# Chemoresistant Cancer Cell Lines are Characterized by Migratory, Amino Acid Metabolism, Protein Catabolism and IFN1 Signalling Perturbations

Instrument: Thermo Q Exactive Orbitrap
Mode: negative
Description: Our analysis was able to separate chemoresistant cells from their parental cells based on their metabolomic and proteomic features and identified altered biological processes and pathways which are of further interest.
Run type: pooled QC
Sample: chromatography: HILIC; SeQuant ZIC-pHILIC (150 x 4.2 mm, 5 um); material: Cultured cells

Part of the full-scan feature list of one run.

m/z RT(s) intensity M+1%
164.0526 585 7.2e5 -
231.1231 585 7.1e5 -
322.0401 585 5.8e5 -
221.8113 585 4.3e5 -
254.1028 585 4.2e5 -
187.0971 585 4.1e5 -
89.0028 585 4.1e5 -
170.9965 585 4.0e5 -
689.4261 586 3.1e6 -
348.8195 586 1.5e6 -
334.9891 586 1.1e6 -
159.8864 586 8.8e5 -
128.0246 586 8.4e5 -
161.8841 586 7.4e5 -
374.1196 586 6.6e5 -
187.0591 586 5.6e5 -
176.0712 586 5.2e5 -
259.0726 587 7.7e5 -
89.0459 587 5.0e5 -
186.9225 588 3.7e5 -
639.3777 589 8.7e5 -
245.0773 589 8.4e5 -
580.3706 589 8.2e5 -
118.8966 589 1.5e6 -
690.4288 589 1.5e6 41
455.1810 589 5.0e5 -
350.8179 590 7.1e5 -
346.8212 591 1.5e6 -
89.0133 592 2.6e6 -
128.0247 592 2.0e6 -
336.9868 592 1.1e6 -
261.8853 592 7.9e5 -
259.8870 593 2.6e6 -
303.7301 593 4.0e5 -
87.0084 594 1.2e6 -
89.0338 595 3.3e6 -
128.0533 595 1.7e6 -
88.6004 596 4.4e5 -
212.7998 598 8.2e5 -
128.0253 599 2.3e6 -
455.7181 599 8.9e5 -
284.9398 599 7.8e5 -
130.0820 599 5.0e5 -
170.9545 599 4.0e5 -
257.8889 599 3.0e6 -
364.7873 599 1.7e6 -
366.7852 600 2.5e6 -
494.7285 600 9.3e5 -
286.9374 600 6.9e5 -
430.0536 600 5.8e5 -
296.8997 600 4.9e5 -
212.0177 600 4.2e5 -
128.0191 602 1.8e6 -
239.0960 602 7.5e5 -
187.0135 602 4.5e5 -
252.9521 602 4.5e5 -
146.0456 603 3.1e6 -
89.0457 603 9.3e5 -
320.0027 604 5.2e5 -
278.8563 604 4.4e5 -
89.0015 605 1.0e6 -
323.8314 605 7.3e5 -
168.9563 606 1.0e6 -
89.0378 606 6.3e5 -
127.9964 606 5.0e5 -
639.3770 607 8.2e5 -
539.1093 608 9.4e5 -
89.0036 608 7.7e5 -
114.0240 608 6.7e5 -
327.8271 608 6.5e5 -
270.8856 608 5.5e5 -
128.0726 608 5.5e5 -
275.9160 609 7.0e5 -
457.7162 609 5.4e5 -
116.9343 609 5.1e5 -
179.9549 609 2.6e6 -
115.0200 609 2.4e6 -
180.8522 609 2.1e6 -
268.8875 609 2.1e6 -
87.0084 609 2.0e6 -
219.0771 609 1.3e6 -
96.9695 609 8.0e5 -
509.7738 609 7.7e5 -
422.8392 610 1.7e6 -
186.9224 610 7.6e5 -
159.8861 610 4.4e5 -
279.8505 611 2.6e6 -
266.8890 611 2.0e6 -
455.1809 611 2.0e6 -
368.7832 611 1.6e6 -
273.9182 611 9.4e5 -
184.8471 611 7.8e5 -
299.0124 611 6.8e5 -
182.8496 612 2.0e6 -
301.0437 612 1.4e6 -
316.9178 612 1.1e6 -
187.0700 612 6.5e5 -
221.0115 613 3.1e6 -
318.9155 613 1.2e6 -
220.1183 613 8.1e5 -
